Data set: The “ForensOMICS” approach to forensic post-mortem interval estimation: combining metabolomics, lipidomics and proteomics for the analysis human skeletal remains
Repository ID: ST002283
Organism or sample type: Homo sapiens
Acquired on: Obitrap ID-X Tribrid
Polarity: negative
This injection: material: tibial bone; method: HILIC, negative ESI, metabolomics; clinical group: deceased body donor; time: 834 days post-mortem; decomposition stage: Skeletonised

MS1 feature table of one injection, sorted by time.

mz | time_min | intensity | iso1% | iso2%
732.596 | 7.66 | 3.7e4 | - | -
643.356 | 7.66 | 3.6e4 | - | -
590.489 | 7.67 | 1.0e5 | 37 | 40
570.464 | 7.67 | 5.0e4 | - | -
775.582 | 7.67 | 3.6e4 | - | -
707.592 | 7.69 | 1.7e5 | 46 | -
580.493 | 7.69 | 1.2e5 | 32 | -
599.523 | 7.69 | 9.2e4 | - | -
721.608 | 7.69 | 4.6e4 | - | -
729.586 | 7.69 | 3.8e4 | - | -
616.428 | 7.70 | 1.6e5 | - | -
595.485 | 7.70 | 1.2e5 | 40 | -
723.532 | 7.70 | 7.2e4 | 51 | -
795.543 | 7.70 | 7.1e4 | 39 | -
786.840 | 7.70 | 3.8e4 | - | -
879.593 | 7.70 | 3.7e4 | - | -
842.724 | 7.70 | 3.4e4 | - | -
1151.051 | 7.70 | 3.4e4 | - | -
618.427 | 7.71 | 1.5e5 | 47 | -
578.553 | 7.71 | 8.6e4 | - | -
586.502 | 7.71 | 7.5e4 | - | -
734.522 | 7.71 | 3.8e4 | - | -
676.515 | 7.72 | 2.0e5 | 48 | 13
694.491 | 7.72 | 1.4e5 | 36 | -
748.574 | 7.72 | 1.2e5 | 55 | -
718.483 | 7.72 | 7.6e4 | 34 | -
634.471 | 7.72 | 7.4e4 | 46 | -
723.587 | 7.72 | 3.4e4 | - | -
648.487 | 7.73 | 1.8e5 | 42 | -
772.592 | 7.73 | 8.9e4 | 55 | -
712.466 | 7.73 | 8.7e4 | 67 | -
617.432 | 7.73 | 6.8e4 | - | -
830.685 | 7.73 | 6.4e4 | - | -
690.532 | 7.73 | 5.3e4 | - | -
735.648 | 7.73 | 4.8e4 | - | -
520.848 | 7.73 | 3.5e4 | - | -
553.325 | 7.73 | 3.4e4 | - | -
718.853 | 7.74 | 7.0e4 | - | -
640.466 | 7.74 | 6.1e4 | - | -
779.616 | 7.74 | 5.2e4 | - | -
452.860 | 7.74 | 4.4e4 | - | -
789.609 | 7.74 | 4.1e4 | - | -
612.518 | 7.74 | 3.4e4 | - | -
626.537 | 7.75 | 1.3e5 | 38 | -
656.883 | 7.75 | 5.2e4 | - | -
712.532 | 7.76 | 4.8e4 | - | -
634.515 | 7.77 | 1.5e5 | 44 | 35
774.606 | 7.77 | 4.5e4 | - | -
661.535 | 7.77 | 3.9e4 | - | -
831.558 | 7.77 | 3.9e4 | - | -
598.538 | 7.77 | 3.4e4 | - | -
845.599 | 7.78 | 5.3e4 | 48 | -
851.599 | 7.78 | 4.7e4 | 45 | -
823.577 | 7.78 | 3.6e4 | - | -
602.499 | 7.79 | 8.0e4 | 34 | -
798.425 | 7.79 | 4.4e4 | 53 | -
877.551 | 7.79 | 3.8e4 | - | -
818.589 | 7.80 | 7.0e4 | 53 | -
890.618 | 7.80 | 5.5e4 | 46 | -
484.328 | 7.80 | 5.1e4 | - | -
492.188 | 7.80 | 4.9e4 | - | -
512.176 | 7.80 | 4.8e4 | - | -
787.606 | 7.80 | 4.1e4 | - | -
658.560 | 7.81 | 6.4e4 | 46 | -
648.534 | 7.81 | 5.4e4 | - | -
749.549 | 7.81 | 5.1e4 | - | -
636.574 | 7.81 | 4.9e4 | - | -
652.561 | 7.81 | 4.8e4 | - | -
721.572 | 7.81 | 3.8e4 | 57 | -
878.553 | 7.81 | 3.6e4 | - | -
466.172 | 7.82 | 1.4e5 | 28 | 21
647.535 | 7.82 | 6.5e4 | - | -
747.542 | 7.82 | 4.8e4 | - | -
523.508 | 7.82 | 4.1e4 | - | -
919.596 | 7.82 | 3.9e4 | - | -
590.477 | 7.82 | 3.9e4 | - | -
873.666 | 7.82 | 3.5e4 | 75 | -
731.602 | 7.83 | 1.3e5 | 55 | -
830.589 | 7.83 | 1.1e5 | 54 | -
708.613 | 7.84 | 8.4e4 | 49 | -
529.424 | 7.84 | 4.6e4 | 55 | -
879.594 | 7.84 | 4.4e4 | 57 | -
699.477 | 7.85 | 1.1e5 | - | -
1009.862 | 7.85 | 9.3e4 | 82 | 37
869.760 | 7.85 | 9.0e4 | 55 | 25
643.357 | 7.85 | 8.7e4 | - | -
983.846 | 7.85 | 8.1e4 | 84 | 31
795.592 | 7.85 | 7.4e4 | 65 | -
836.617 | 7.85 | 7.0e4 | - | -
844.604 | 7.85 | 6.5e4 | - | -
941.800 | 7.85 | 5.9e4 | - | -
519.389 | 7.85 | 5.8e4 | - | -
748.550 | 7.85 | 5.3e4 | - | -
873.608 | 7.85 | 5.1e4 | - | -
755.544 | 7.85 | 5.0e4 | - | -
967.815 | 7.85 | 4.2e4 | 81 | -
862.639 | 7.85 | 4.0e4 | 53 | 68
954.649 | 7.85 | 3.7e4 | - | -
1102.006 | 7.85 | 3.4e4 | - | -
631.490 | 7.86 | 1.8e5 | - | -
